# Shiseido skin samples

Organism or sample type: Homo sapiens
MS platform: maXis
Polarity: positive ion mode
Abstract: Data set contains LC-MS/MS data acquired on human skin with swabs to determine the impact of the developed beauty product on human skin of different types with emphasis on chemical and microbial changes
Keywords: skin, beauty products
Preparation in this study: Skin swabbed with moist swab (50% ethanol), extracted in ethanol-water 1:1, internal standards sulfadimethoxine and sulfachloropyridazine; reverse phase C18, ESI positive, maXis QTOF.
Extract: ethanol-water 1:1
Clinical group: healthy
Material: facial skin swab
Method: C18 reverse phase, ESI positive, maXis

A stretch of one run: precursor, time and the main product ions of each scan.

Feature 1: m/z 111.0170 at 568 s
# Dominant, above 40% of base peak
97.9486

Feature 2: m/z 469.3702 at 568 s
# Dominant, above 40% of base peak
184.9777,272.1161,284.8120,308.8127,317.0044,322.9868,323.3326,353.8056,404.9448,422.2162

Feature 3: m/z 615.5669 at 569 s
# Dominant, above 40% of base peak
115.0845,131.1052,202.0428,218.9207,276.8802,311.1091,333.1688,352.7949,381.2908,489.4290

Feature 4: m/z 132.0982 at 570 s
# Dominant, above 40% of base peak
115.9627,132.1020
# Intermediate, 10-40%
112.0183,124.9606
# Minor, below 10%
86.0974

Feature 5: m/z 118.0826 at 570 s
# Dominant, above 40% of base peak
118.0847
# Intermediate, 10-40%
115.9649

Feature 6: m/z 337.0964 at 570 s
# Dominant, above 40% of base peak
82.9427,107.9662,151.1009,158.0966,166.0759,176.9743,201.0989
# Intermediate, 10-40%
270.0570

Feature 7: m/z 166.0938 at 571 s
# Dominant, above 40% of base peak
124.0932,148.0857
# Intermediate, 10-40%
125.0863,126.0648

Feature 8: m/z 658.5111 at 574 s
# Dominant, above 40% of base peak
497.3816
# Intermediate, 10-40%
99.1155,498.3829
# Minor, below 10%
87.0797,255.2378,350.1877,371.2715,444.1432,506.9903,588.5521

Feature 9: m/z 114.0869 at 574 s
# Dominant, above 40% of base peak
114.0898
# Intermediate, 10-40%
113.0700,114.0691

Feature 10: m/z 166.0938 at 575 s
# Dominant, above 40% of base peak
166.0969
# Intermediate, 10-40%
80.9459,119.9511,124.0900,125.0713,145.0410,148.0840
# Minor, below 10%
159.9170

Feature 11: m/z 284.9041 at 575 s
# Dominant, above 40% of base peak
139.9385,148.9310,172.9483,239.0653,246.8776,261.8889,279.8997,280.9106,281.9016

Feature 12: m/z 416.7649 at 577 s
# Dominant, above 40% of base peak
80.9465
# Intermediate, 10-40%
82.9439,190.0428,222.9639,282.8230,308.9756,361.0372,398.9857,414.9858,415.2177

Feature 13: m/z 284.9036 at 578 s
# Dominant, above 40% of base peak
99.1178,158.9585,174.8614,192.8753,226.9737,233.8964,245.0973,262.8960,283.1589
# Intermediate, 10-40%
279.9070

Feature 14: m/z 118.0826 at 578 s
# Dominant, above 40% of base peak
118.0850
# Intermediate, 10-40%
100.0745

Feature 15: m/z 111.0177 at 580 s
# Dominant, above 40% of base peak
108.5185,109.5132

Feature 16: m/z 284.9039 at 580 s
# Dominant, above 40% of base peak
82.9432,216.9269,219.1413,220.2227,248.9705,251.9100,255.1129,259.9066,261.8966
# Intermediate, 10-40%
269.2668

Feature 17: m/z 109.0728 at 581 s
# Dominant, above 40% of base peak
99.5139,109.0740

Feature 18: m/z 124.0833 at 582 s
# Dominant, above 40% of base peak
124.0858
# Minor, below 10%
93.9597,97.0715

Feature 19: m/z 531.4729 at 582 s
# Dominant, above 40% of base peak
160.9471,219.0074,226.9469,247.1355,376.0755,399.1125,504.7121,513.2997,529.4097
# Intermediate, 10-40%
294.9372

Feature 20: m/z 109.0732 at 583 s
# Dominant, above 40% of base peak
109.0750
# Intermediate, 10-40%
108.0668

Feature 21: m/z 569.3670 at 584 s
# Dominant, above 40% of base peak
164.9188,196.1145,226.9577,291.0746,340.1123,393.2867,457.2522,458.2570,532.9694,536.9935

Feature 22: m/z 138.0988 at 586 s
# Dominant, above 40% of base peak
137.1077,138.1010
# Intermediate, 10-40%
137.0688

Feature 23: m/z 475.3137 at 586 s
# Dominant, above 40% of base peak
148.9413,173.0636,224.8897,229.0836,236.9917,303.9316,371.1728,428.8907,473.3332,473.4398

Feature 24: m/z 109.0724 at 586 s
# Dominant, above 40% of base peak
109.0748

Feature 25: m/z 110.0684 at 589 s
# Dominant, above 40% of base peak
109.0752,110.0742
# Intermediate, 10-40%
109.9653

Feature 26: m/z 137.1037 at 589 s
# Dominant, above 40% of base peak
137.1035
# Intermediate, 10-40%
109.0368

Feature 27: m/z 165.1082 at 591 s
# Dominant, above 40% of base peak
107.0600,124.0835,165.1090
# Intermediate, 10-40%
123.0901,148.0855,149.1343
# Minor, below 10%
147.0498

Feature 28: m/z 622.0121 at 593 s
# Dominant, above 40% of base peak
171.0219,216.9263,226.9482,227.9308,259.0939,280.9205,288.9462,317.1746,529.1293,540.0015

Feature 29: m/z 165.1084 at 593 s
# Dominant, above 40% of base peak
124.0878,148.0869
# Intermediate, 10-40%
107.0609

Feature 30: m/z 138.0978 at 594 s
# Dominant, above 40% of base peak
138.1006
# Intermediate, 10-40%
80.9458

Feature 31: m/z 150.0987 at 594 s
# Dominant, above 40% of base peak
110.0771,150.0956

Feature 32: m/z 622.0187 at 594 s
# Dominant, above 40% of base peak
90.9742,158.9646,216.9211,226.9487,240.9129,316.9416,389.2568,419.9748,477.9922,604.7401

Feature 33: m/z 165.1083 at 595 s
# Dominant, above 40% of base peak
165.1113
# Intermediate, 10-40%
83.0576
# Minor, below 10%
124.0860,125.0789,148.0858

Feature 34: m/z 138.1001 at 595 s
# Dominant, above 40% of base peak
138.1035
# Minor, below 10%
94.0621

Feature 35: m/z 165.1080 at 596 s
# Dominant, above 40% of base peak
165.1108
# Intermediate, 10-40%
124.0875,125.0878
# Minor, below 10%
123.0912,135.9688,147.0911,148.0878

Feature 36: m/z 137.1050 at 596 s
# Dominant, above 40% of base peak
137.1075
# Intermediate, 10-40%
97.0745,119.0583,121.0721

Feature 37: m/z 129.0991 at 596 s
# Dominant, above 40% of base peak
129.1006
# Intermediate, 10-40%
87.0868

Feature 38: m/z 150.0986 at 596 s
# Dominant, above 40% of base peak
150.1023
# Intermediate, 10-40%
80.9441,133.0757

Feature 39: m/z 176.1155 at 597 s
# Dominant, above 40% of base peak
90.9753,135.0976,137.1015,160.0713,160.1059
# Intermediate, 10-40%
174.1487

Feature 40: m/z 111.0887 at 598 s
# Dominant, above 40% of base peak
100.0091,109.0188,111.0912
# Intermediate, 10-40%
87.0041,96.0076,97.0076,97.0273,100.9583,105.0097,106.0128

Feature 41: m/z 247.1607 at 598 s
# Dominant, above 40% of base peak
124.0856,247.1644
# Intermediate, 10-40%
125.0836,184.9048,189.1133,204.1405,206.1348,214.1564,226.9295,236.0465

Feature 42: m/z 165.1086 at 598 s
# Dominant, above 40% of base peak
76.9307,84.9597,116.9519,124.0837,124.1312,129.9641,131.9643,143.9940,145.9950,149.9857

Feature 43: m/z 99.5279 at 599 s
# Dominant, above 40% of base peak
88.0224,97.0092,97.0277
# Intermediate, 10-40%
79.0158,88.0025,89.0006,96.0060
# Minor, below 10%
77.9969,87.0044,96.9856

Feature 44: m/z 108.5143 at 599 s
# Dominant, above 40% of base peak
77.9978,86.0045,87.0030,89.9608,90.9469,96.0062,97.0086,98.0130
# Intermediate, 10-40%
89.0074,105.0145

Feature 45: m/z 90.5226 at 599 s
# Dominant, above 40% of base peak
88.0230
# Intermediate, 10-40%
79.0157

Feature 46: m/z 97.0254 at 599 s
# Dominant, above 40% of base peak
78.9668,87.0049,89.0134
# Intermediate, 10-40%
78.9948

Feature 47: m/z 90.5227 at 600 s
# Dominant, above 40% of base peak
79.0171,88.0218

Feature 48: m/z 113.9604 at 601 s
# Dominant, above 40% of base peak
113.9637
# Intermediate, 10-40%
90.0028,96.9975,99.0036,103.0278,108.9534
# Minor, below 10%
97.0603
